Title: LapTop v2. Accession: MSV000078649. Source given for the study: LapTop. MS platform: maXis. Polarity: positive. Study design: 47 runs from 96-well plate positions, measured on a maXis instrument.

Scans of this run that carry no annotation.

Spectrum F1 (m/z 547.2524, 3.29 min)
BIG PEAKS (above 30% of base peak) at m/z 267.1562	305.1357	151.0360	181.1226	155.0644	271.0968	137.0588	185.1139	303.1235	123.0428	119.0479	191.1065	371.1590	167.0691.
MID-SIZE PEAKS (5-30%) at m/z 149.0156	145.0960	307.1523	160.0414	385.1639	479.2384	99.0532	155.1214	107.0477	212.0912	105.0706	211.1395	301.1011	173.8934	179.0665	265.1284	395.1346	138.1074	189.0824	209.1245	108.0438	193.0576.

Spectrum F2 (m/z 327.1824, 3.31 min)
BIG PEAKS (above 30% of base peak) at m/z 137.0589	131.0455	185.1144	122.0379	157.0639.
MID-SIZE PEAKS (5-30%) at m/z 115.0545	103.0579	128.0599	263.1150	202.0701	105.0687	135.0827	117.0681	133.0667	197.0591	160.0511	120.0619	189.0715	211.0802	247.1184	121.0707	207.0449	94.0412	98.0622	123.0193	137.0904	174.0651	183.1091	207.0802	216.1099	136.0563	116.0690	159.0844	218.1606	139.0579	206.1302.

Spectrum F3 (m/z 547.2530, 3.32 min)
BIG PEAKS (above 30% of base peak) at m/z 267.1595	167.0719	295.1526	301.1084	320.1952	271.0968	307.0892	527.1969	177.0888	305.1342	143.0563	183.9793	190.0790	108.0458	180.0891	196.0638	263.0786	259.0558	289.0980	418.2717	45.0245	91.0535	212.0536	429.1845	241.1992	340.1495.
MID-SIZE PEAKS (5-30%) at m/z 137.0607	153.0922	238.1023	145.0995	296.1685	545.2470	124.0338	136.0957	151.0777	332.0490.

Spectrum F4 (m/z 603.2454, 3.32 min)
BIG PEAKS (above 30% of base peak) at m/z 441.1462	151.0362	249.0478	185.0437	331.1235	181.0518	440.1443	601.3048	191.0688	137.0252	165.0567	130.0469	197.0797	320.1063	137.0599	209.0827	310.2078	258.9704	307.1494	443.1633	155.0867	184.0575	206.1816	327.0529	166.0647	186.0458	308.1867	463.7376	79.0665	161.0568	204.0695	425.0932	106.0399	169.0894	332.1251	361.6592.

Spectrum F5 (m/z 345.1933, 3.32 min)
BIG PEAKS (above 30% of base peak) at m/z 137.0590	185.1142	122.0359.
MID-SIZE PEAKS (5-30%) at m/z 181.0494	103.0536	161.0616	105.0357	199.0797	145.0637	117.0687	267.1332	115.0525	107.0477	190.0891	121.0707	137.0206	53.9782	94.0440	158.0702	119.0834	138.0623	151.0748	202.9167	119.0523	140.0548	100.0731	132.9888	167.1140	197.0596	212.0709	57.0059	139.0626	217.0752	151.0397	172.0484	175.0927.

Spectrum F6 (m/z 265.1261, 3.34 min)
BIG PEAKS (above 30% of base peak) at m/z 115.0541	190.0632	147.0461	156.0553	173.0573	104.0608.
MID-SIZE PEAKS (5-30%) at m/z 117.0687	217.0831	171.1009	145.0664	227.1272	202.0603	167.0625	116.0590	102.0429	203.0712	191.0671	146.0691	175.0384	218.0863	184.0519	201.0536	97.0996	117.0354	74.9123	105.0668	109.0590	194.2192	84.9763	50.9962	106.9942	145.1018	147.0799	103.0557	108.0934	114.0533.

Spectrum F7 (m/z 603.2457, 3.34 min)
BIG PEAKS (above 30% of base peak) at m/z 181.0498	285.1305	331.1147	165.0520	123.0413	151.0379	319.1201	227.0619	442.1556	441.1478	137.0589	191.0893	339.1419	167.0725	340.1848	572.1736	119.0508	440.1568	309.0910	339.1683	425.1248	341.2138	183.8795	266.1006	341.1570	75.0690	309.1759	323.1464	321.1317	365.1353	303.1109	390.2049	152.1078	599.3353	131.0512	208.0693.

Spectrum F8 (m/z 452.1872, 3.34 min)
BIG PEAKS (above 30% of base peak) at m/z 185.0779	154.0628	153.0542	125.0615	272.1513	137.0568	124.0370.
MID-SIZE PEAKS (5-30%) at m/z 293.1357	268.0832	170.0545	173.0687	186.0865	122.0383	139.0349	435.1982	269.0924	112.0931	234.0699	144.0927	167.0368	433.2502	121.0338	154.0878	303.1732	359.2052	291.1192	300.1201	147.0293	177.0623	187.0861	193.0653	351.1814	91.0555	127.0752	97.0428	131.9496.

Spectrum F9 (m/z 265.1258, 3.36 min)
BIG PEAKS (above 30% of base peak) at m/z 115.0546	190.0632	145.0667	156.0575	147.0433	173.0587	117.0693	128.0627	217.0860	103.0544.
MID-SIZE PEAKS (5-30%) at m/z 102.0464	131.0507	203.0719	127.0540	155.0596	202.0643	143.0478	159.0456	116.0607	205.0859	157.0617	175.0389	156.0845	160.0509	130.0422	91.0536	132.0572	114.0448	171.0427	146.0674	174.0668	157.0158	158.0289	161.0658	227.1270	147.0803.

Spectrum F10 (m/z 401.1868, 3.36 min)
BIG PEAKS (above 30% of base peak) at m/z 217.0857	156.0572	330.1190	265.0855	248.0796	205.0836	167.0728	242.0547	294.0830	271.0996	218.0847	315.0879	202.0616	339.1217	208.0535	247.0761	307.0917	219.0834	165.0547	263.0692	261.0892	285.0785	189.0672	220.0861	233.0938	145.0620	157.0583	212.0783	193.0578	128.0633	181.0634	293.0758	269.0496	263.0376	276.0804	281.0811.

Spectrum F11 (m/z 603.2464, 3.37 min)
BIG PEAKS (above 30% of base peak) at m/z 137.0582	181.0482	197.0813	165.0524	441.1497	440.1422	331.1165	185.0430	307.1494	319.1187	167.0704	179.0730	332.1200.
MID-SIZE PEAKS (5-30%) at m/z 309.1655	339.1787	219.0650	442.1573	105.0714	341.1548	109.0633	176.0477	181.0790	207.0668	125.0557	248.0790	339.1381	238.0532	259.1208	257.0443	226.0673	209.1508	224.1161	578.2880	601.3111	245.0471	582.3118.

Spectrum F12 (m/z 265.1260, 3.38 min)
BIG PEAKS (above 30% of base peak) at m/z 115.0540	190.0635	147.0432	128.0627	173.0599.
MID-SIZE PEAKS (5-30%) at m/z 117.0696	156.0559	102.0482	145.0649	131.0495	103.0556	130.0423	202.0595	175.0381	155.0613	191.0647	167.0690	175.0769	157.0295	176.0319	249.1440	149.0974	203.0753	159.0435	91.0543	105.0704	217.0863	161.0553	158.0727	209.1142	116.0598	118.0743	185.0625	110.0706	122.1123	174.0710.

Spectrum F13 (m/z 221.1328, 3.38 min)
BIG PEAKS (above 30% of base peak) at m/z 177.0918	162.0658	115.0532	160.0522.
MID-SIZE PEAKS (5-30%) at m/z 116.0635	128.0614	161.0616	163.0643	117.0666	134.0702	133.0624	145.0587	102.0482	115.0749	175.0807	141.0713	143.0891	189.1097	88.8601	148.0752	155.0619	142.0733	161.0896	174.0664	164.0791	205.0040	121.0663	127.0436	162.1058	178.0941	130.0583	91.0528	143.0491	157.0916	129.0578	69.9409.

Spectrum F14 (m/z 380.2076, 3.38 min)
BIG PEAKS (above 30% of base peak) at m/z 248.1398	150.0657.
MID-SIZE PEAKS (5-30%) at m/z 149.0585	249.1419.
SMALL PEAKS (below 5%) at m/z 121.0631	229.0506.

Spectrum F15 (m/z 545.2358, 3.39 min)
BIG PEAKS (above 30% of base peak) at m/z 307.1458	167.0694	261.1073	543.2708	137.0612	155.0644	399.1045	432.7513.
MID-SIZE PEAKS (5-30%) at m/z 181.0458	365.1348	265.1381	383.2053	283.1609	289.6880	257.0458	192.0719	307.0845	381.6964	107.0477	165.0229	267.1611	173.0893	182.0520	311.1857	338.1097	523.2775	141.0625	201.0373	273.0944	279.1413	310.1273	501.1941	148.0462	201.1416	345.0854	124.0471.

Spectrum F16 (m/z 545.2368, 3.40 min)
BIG PEAKS (above 30% of base peak) at m/z 181.0507	305.1359	307.1529	205.0909	319.1253	293.1697	149.0497	178.0518	259.8032	284.1573	186.1028	144.0848	208.0914	323.1770.
MID-SIZE PEAKS (5-30%) at m/z 109.0389	165.1200	93.0819	167.0745	320.0992	355.1315	348.1176	98.9752	267.0846	343.1472	177.0161	197.0759	232.0686	131.0421	133.0691	134.0481	164.0791	237.0878	283.0923	135.0445	206.0846	242.0493.

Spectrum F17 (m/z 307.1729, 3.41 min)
BIG PEAKS (above 30% of base peak) at m/z 291.1589	205.0844	258.1072	104.0576	133.1127	251.0730	305.1378	207.1651	262.0871	131.0512	128.0680	149.0205	73.9687	119.0339	160.0741	203.1264	103.0571	132.0777	164.0766	289.2212	218.0990	249.0981	165.0704	170.0808	199.1022	254.1070	182.0639	237.0939	119.0845	177.0544	189.0903	181.0912	210.1035	219.9501	247.1435	289.1705.

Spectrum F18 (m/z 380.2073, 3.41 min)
BIG PEAKS (above 30% of base peak) at m/z 248.1391	150.0663.
MID-SIZE PEAKS (5-30%) at m/z 149.0576	259.0569	121.0632	151.0689	214.0884	140.0498	157.1091	105.0328	213.0567	52.0568	122.0376	181.0523	220.0121	220.1448	131.1013	130.1127	131.0854	159.1044	147.0824	165.0153	177.0994	203.0033	208.1423	218.0784	68.9945	167.0626	177.0280	227.0761	301.9696	87.1087	161.0291	175.0924	225.1097	249.1102.

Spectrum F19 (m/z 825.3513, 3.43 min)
BIG PEAKS (above 30% of base peak) at m/z 205.0473	429.1541	415.1339.
MID-SIZE PEAKS (5-30%) at m/z 430.1522	416.1371	219.0672	218.0551	167.0357	206.0503	329.0952	445.1585	175.0347	117.0695	168.0459	181.0502	328.0822	545.1729	112.1205	207.1221	294.1934	178.8423	297.1122	348.2808	386.0406	425.1255	403.1411	433.0616	370.2258	416.2286	470.2829	542.7426	164.0536	232.0791	166.1027	199.1122	208.1279.

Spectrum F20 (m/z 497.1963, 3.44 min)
BIG PEAKS (above 30% of base peak) at m/z 151.0385	167.0746	307.1544	309.1733	137.0571	265.0937	181.0502	182.0534	309.1221.
MID-SIZE PEAKS (5-30%) at m/z 495.3349	495.2443	293.0791	333.1624	96.9684	213.0827	441.1855	117.0695	495.2603	160.0942	337.1615	152.9790	161.0594	494.2673	495.3051	437.1434	495.0472	155.8429	307.1190	259.1625	354.1391	465.2333	299.2183	120.0806	284.0912	341.1037	405.2466.

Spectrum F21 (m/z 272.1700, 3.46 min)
BIG PEAKS (above 30% of base peak) at m/z 173.0698	172.0607	174.0766	141.0682.
MID-SIZE PEAKS (5-30%) at m/z 152.0311	153.0675	155.0835	185.0612	168.0563	115.0517	152.0620	211.0753	165.0683	120.0392	224.0953	169.0720	164.0661	240.0764	119.0497	186.1272	135.0584	211.1163	228.0750	181.1045	105.8761	131.0557	45.0538	109.1298	193.0902	70.8786	166.0847	118.0700	173.0343	202.0904	133.0257	147.1089.

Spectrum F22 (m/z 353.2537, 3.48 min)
BIG PEAKS (above 30% of base peak) at m/z 335.2228	351.1767	161.0699	351.2135	238.1054	177.0915.
MID-SIZE PEAKS (5-30%) at m/z 223.1387	141.0733	151.0641	253.1727	263.1247	338.2195	110.9800	235.0999	157.1016	221.1067	255.1890	247.0997	261.2057	336.2316	111.0932	269.0413	279.1605	119.0422	188.0693	193.0828	202.0141	305.0529	118.9489	165.0714	237.1158	168.0381	213.0480	167.0934	185.1228	203.1503.

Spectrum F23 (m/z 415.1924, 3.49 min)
BIG PEAKS (above 30% of base peak) at m/z 167.0710.
MID-SIZE PEAKS (5-30%) at m/z 181.0511	145.0651	211.0946	227.0619	123.0423	171.0327	173.0606	137.0595	179.0666	151.0389	155.0647	179.0382	168.0709	290.1079	184.0387	225.1027	117.0704	200.1051	245.0710	151.0788	262.0807	193.0830	133.0346	171.1232	208.0504	127.0531	209.0512	107.0488	140.0704	149.0359	164.0793	176.0431	281.0950	119.0834	149.0931.

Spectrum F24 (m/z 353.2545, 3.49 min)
BIG PEAKS (above 30% of base peak) at m/z 351.2165	351.1755	335.2180	293.1666	205.0497	115.0536	144.0594	223.1341	333.1611	272.0964	109.0237	295.1424	105.0674	120.0836	153.0947	156.0988	207.1318.
MID-SIZE PEAKS (5-30%) at m/z 107.0467	160.9913	94.0707	154.0509	285.1537	336.2287	289.0758	119.0726	153.0531	247.0591	248.1642	141.0725	152.0287	165.1226	123.0061	195.0766	251.0699	177.0307	230.0585.

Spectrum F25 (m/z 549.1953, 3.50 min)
BIG PEAKS (above 30% of base peak) at m/z 307.1509	220.0300	269.1286	271.1002	207.0595	325.1101	185.0842	293.1325	303.1180	321.1371	183.0823	359.1173	245.1095	189.0623	167.1217	233.0451	335.1451	161.1174	219.0722	127.1134	435.2122	206.0704	324.1836.
MID-SIZE PEAKS (5-30%) at m/z 250.1310	267.1555	137.0609	139.0731	321.1924	362.0944	398.1287	222.0372	445.1374	547.2477	253.1031	525.0806	177.0862.

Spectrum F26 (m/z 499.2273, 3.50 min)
BIG PEAKS (above 30% of base peak) at m/z 151.0399	167.0659	337.2063	271.0922	222.0689	123.0480	311.1578	497.2609	191.0069	223.0680	139.0354	295.1479	187.0424	462.2231	252.0886	263.1506	193.0676	100.9923	140.0422	153.0160	259.0665	92.9573	125.0969	197.0675	231.0731	259.0774	50.9451	188.1103	229.1304	275.0203	301.0615	380.4078.
MID-SIZE PEAKS (5-30%) at m/z 165.0638	195.0294	260.1206	105.0674.

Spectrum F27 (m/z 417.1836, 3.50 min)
BIG PEAKS (above 30% of base peak) at m/z 167.0708.
MID-SIZE PEAKS (5-30%) at m/z 173.0572	181.0496	117.0708	168.0734	115.0558	145.0676	123.0442	205.0905	151.0413	106.0399	144.0564	176.0443	162.0755	355.1044	166.9650	279.0750	118.8969	126.0484	118.0667	316.1375	278.0560	324.0980	95.0647	159.0425	288.1704	358.0757	271.0984	315.1060	74.9296	254.1038	169.0741	357.2370	95.0446	152.0467	221.0723.

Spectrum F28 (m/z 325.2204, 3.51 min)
BIG PEAKS (above 30% of base peak) at m/z 181.0546	323.1829	95.0104	137.0729	207.0764	91.0581	105.0756.
MID-SIZE PEAKS (5-30%) at m/z 130.0833	180.1425	211.1424	211.1000	244.1732	301.0546	199.0573	237.0388	110.9800	175.0466	268.0865	95.0826	97.9638	115.0515	160.9963	178.0853	309.1476	134.8875	158.0927	161.0536	168.9132	253.0715	263.0022	303.0764	59.0295	92.1156	203.0499	206.1246	221.1048.

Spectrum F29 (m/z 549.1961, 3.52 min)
BIG PEAKS (above 30% of base peak) at m/z 220.0358	181.0482	206.0574	367.2065	307.1473	309.1707	137.0642	366.0923	309.0811	191.0289	547.1904	535.3234	365.0874	308.1498	283.1525	307.0916	236.0021	365.1837	203.0831	99.0473	325.1882	123.0546	295.1936	365.1240	436.2249	276.1295	157.1989	194.9960	195.0862	324.1187	493.3542	231.0277	91.0555	187.0698	227.0132	347.1880.

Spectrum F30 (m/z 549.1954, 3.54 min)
BIG PEAKS (above 30% of base peak) at m/z 181.0502	365.1426	534.1200	137.0596	123.0442	207.0591	220.0338	183.0606	309.1666	311.0945	366.1353	367.2199	267.1237	313.1449	349.0919	547.2954	59.0340	263.0569	285.1267	445.2546	252.0664	365.1945	335.1398	138.0628	154.8663	250.0985	547.2589	111.0805	257.0730	267.1567	350.1833	124.0875	339.2075	204.0996	189.0823	241.9378.

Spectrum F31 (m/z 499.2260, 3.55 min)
BIG PEAKS (above 30% of base peak) at m/z 151.0393.
MID-SIZE PEAKS (5-30%) at m/z 185.0809	153.0527	154.0633	125.0593	295.0780	108.0220	139.0389	169.0512	186.0804	161.0576	155.0654	109.0257.
SMALL PEAKS (below 5%) at m/z 110.0346	136.0138	273.1119	156.0813	319.1960	277.0967	241.0860	152.0418	207.0871	190.1420	317.1549	108.0520	170.8726	313.0909	319.1558	408.2544	321.1669	263.1006	135.1022	298.0778	115.0557	132.0575	181.0528.

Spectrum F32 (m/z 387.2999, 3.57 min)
BIG PEAKS (above 30% of base peak) at m/z 205.1319.
MID-SIZE PEAKS (5-30%) at m/z 178.1206	206.1359.

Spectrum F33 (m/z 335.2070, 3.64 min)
BIG PEAKS (above 30% of base peak) at m/z 122.0363	199.0738	167.0719	333.1855	97.0662	240.7266	211.0959	168.0559	137.0591	157.9475	168.0791	145.1017	107.0517	232.1137	105.0672	229.0608	99.1164	116.0517	123.0446	126.0683	121.1121	172.1068	128.1646	201.0455	95.0509	121.0635	180.1288	186.9118	138.0652	139.0814	157.1039	311.0871	73.9310	106.0479	119.9028	136.1164.

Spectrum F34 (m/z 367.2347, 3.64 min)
BIG PEAKS (above 30% of base peak) at m/z 251.1242	365.1913	349.1954	167.0697	185.1086	221.0988.
MID-SIZE PEAKS (5-30%) at m/z 108.0850	235.0855	121.0421	190.0733	281.1196	119.0464	136.0491	233.1037	291.1584	123.0421	151.0402	293.1404	183.1439	160.0512	68.0987	154.0777	261.0897	331.1623	234.0657	333.1642	130.0399	108.0477	134.0709	265.0795	211.1190	268.0535	206.0703	187.0804	199.0682	95.0548.

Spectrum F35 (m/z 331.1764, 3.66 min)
BIG PEAKS (above 30% of base peak) at m/z 165.0681	137.0606	195.0801	223.0753	211.0762	178.0755	166.0727	152.0616	197.0609	183.0837	167.0867	153.0705	194.0693	149.0651	238.0652	253.1240	212.0835	255.0984	181.0652	269.0804	210.0628	182.0745	174.0667	227.1059	205.0618	123.0412	221.0927	253.0850	193.1013	128.0609	119.0485.
MID-SIZE PEAKS (5-30%) at m/z 267.0975	115.0561	225.0909	169.0652	179.0797.

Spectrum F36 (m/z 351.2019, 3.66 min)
BIG PEAKS (above 30% of base peak) at m/z 235.0936	349.1993.
MID-SIZE PEAKS (5-30%) at m/z 279.1143	227.9546	183.1116	197.0839	190.0706	230.0491	160.9986	238.1941	277.1086	168.0688	343.9592	186.0537	233.7495	291.1584	321.1741	349.1503	178.1035	203.0779	109.0671	159.1167	172.1242	195.0763	150.0925	201.1498	293.2081	333.2074	179.0709	237.0973	283.0116	121.0640	183.0820	199.0458	135.1137	196.0357.

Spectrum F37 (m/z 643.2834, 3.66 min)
BIG PEAKS (above 30% of base peak) at m/z 167.0713	181.0503	417.1513	173.0581.
MID-SIZE PEAKS (5-30%) at m/z 387.1392	115.0518	168.0735	233.0795	385.1261	235.0994	184.0726	145.0636	153.0523	241.0877	163.0802	181.0848	418.1553	185.1299	203.0703	123.0433	234.0833	442.1001	192.0496	121.0990	173.1335	177.0533	281.1362	194.0805	341.0996	175.0726	236.0919	255.0616	371.0867	335.1861	137.0600	195.1040.

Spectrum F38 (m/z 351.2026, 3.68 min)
BIG PEAKS (above 30% of base peak) at m/z 235.0943	277.1078	349.1609.
MID-SIZE PEAKS (5-30%) at m/z 153.1462	257.1590	349.1986	218.0753	203.0610	220.1358	146.0785	187.1703	228.1500	307.1017	137.0717	230.1035	310.1340	125.0367	150.0149	62.0949	173.0630	214.0213	274.0481	164.0662	123.0457	131.0843	95.0238	154.0482	172.1460	236.0994	249.1054	260.1685	315.1868	190.1283	219.1043	292.1706	105.0836.

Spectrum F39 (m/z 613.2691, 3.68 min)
BIG PEAKS (above 30% of base peak) at m/z 167.0697	417.1568	173.0601.
MID-SIZE PEAKS (5-30%) at m/z 181.0492	387.1433	611.3306	145.0640	385.1246	235.0961	123.0444	233.0829	117.0693	161.0575	191.0737	440.1457	260.1268	152.0488	153.0544	168.0746	160.0553	333.1749	268.0699	125.0634	184.0730	137.0606	177.0517	234.0826	418.1547	611.2872	219.0661	341.0998	264.0802	220.0782	176.0423	213.0885	203.0667.

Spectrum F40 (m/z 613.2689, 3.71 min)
BIG PEAKS (above 30% of base peak) at m/z 167.0701	173.0589.
MID-SIZE PEAKS (5-30%) at m/z 127.0555	267.1599	149.0568	417.1539	137.0592	611.3367	351.1753	309.1610	181.0521	145.0658	207.0638	168.0745	351.2093	191.0728	388.1461	355.1068	133.0612	323.1552	182.0541	349.1999	350.1981	252.1151	373.1123	123.0419	109.0651	233.0790	205.0824	385.1234	357.1299	497.2632	418.1602	494.2596	206.0873	248.1259.
